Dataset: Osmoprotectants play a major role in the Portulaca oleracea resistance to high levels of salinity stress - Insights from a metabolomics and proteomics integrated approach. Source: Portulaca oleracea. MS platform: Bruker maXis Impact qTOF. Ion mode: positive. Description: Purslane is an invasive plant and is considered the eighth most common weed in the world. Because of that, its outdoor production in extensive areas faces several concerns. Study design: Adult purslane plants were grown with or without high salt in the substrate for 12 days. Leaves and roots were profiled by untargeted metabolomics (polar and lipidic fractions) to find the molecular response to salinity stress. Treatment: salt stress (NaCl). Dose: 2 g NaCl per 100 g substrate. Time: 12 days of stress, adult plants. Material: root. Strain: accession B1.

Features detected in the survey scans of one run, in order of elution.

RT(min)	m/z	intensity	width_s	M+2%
0.07	922.8	1.7e3	4	-
0.08	415.4	2.5e3	3	-
0.08	447.5	2.4e3	3	-
0.08	344.3	2.3e3	2	-
0.08	374.3	2.1e3	3	-
0.08	298.2	2.1e3	2	-
0.08	473.4	2.0e3	3	-
0.08	339.3	2.0e3	5	-
0.08	413.4	2.0e3	3	-
0.08	801.6	2.0e3	3	-
0.08	427.4	1.9e3	3	-
0.08	353.3	1.9e3	2	-
0.08	1058.0	1.8e3	3	-
0.08	967.1	1.8e3	3	-
0.08	391.3	1.7e3	4	-
0.08	501.5	1.7e3	3	-
0.08	571.5	1.7e3	3	-
0.08	948.0	1.6e3	3	-
0.08	429.4	1.6e3	3	-
0.08	369.3	1.5e3	3	-
0.08	416.4	1.3e3	2	-
0.08	445.4	1.2e3	3	-
0.08	411.4	1.2e3	2	-
0.08	1575.0	1.1e3	3	-
0.08	369.4	1.1e3	2	-
0.08	408.4	1.0e3	2	-
0.08	373.3	9.4e2	2	-
0.09	916.7	2.5e3	2	-
0.09	435.4	2.2e3	3	-
0.09	498.3	2.2e3	2	-
0.09	586.4	2.2e3	2	-
0.09	958.8	2.2e3	2	-
0.09	1311.0	2.1e3	4	-
0.09	317.3	2.0e3	3	-
0.09	367.3	1.9e3	2	-
0.09	634.5	1.9e3	2	-
0.09	311.2	1.8e3	3	-
0.09	365.3	1.8e3	2	-
0.09	326.3	1.8e3	3	-
0.09	502.4	1.7e3	2	-
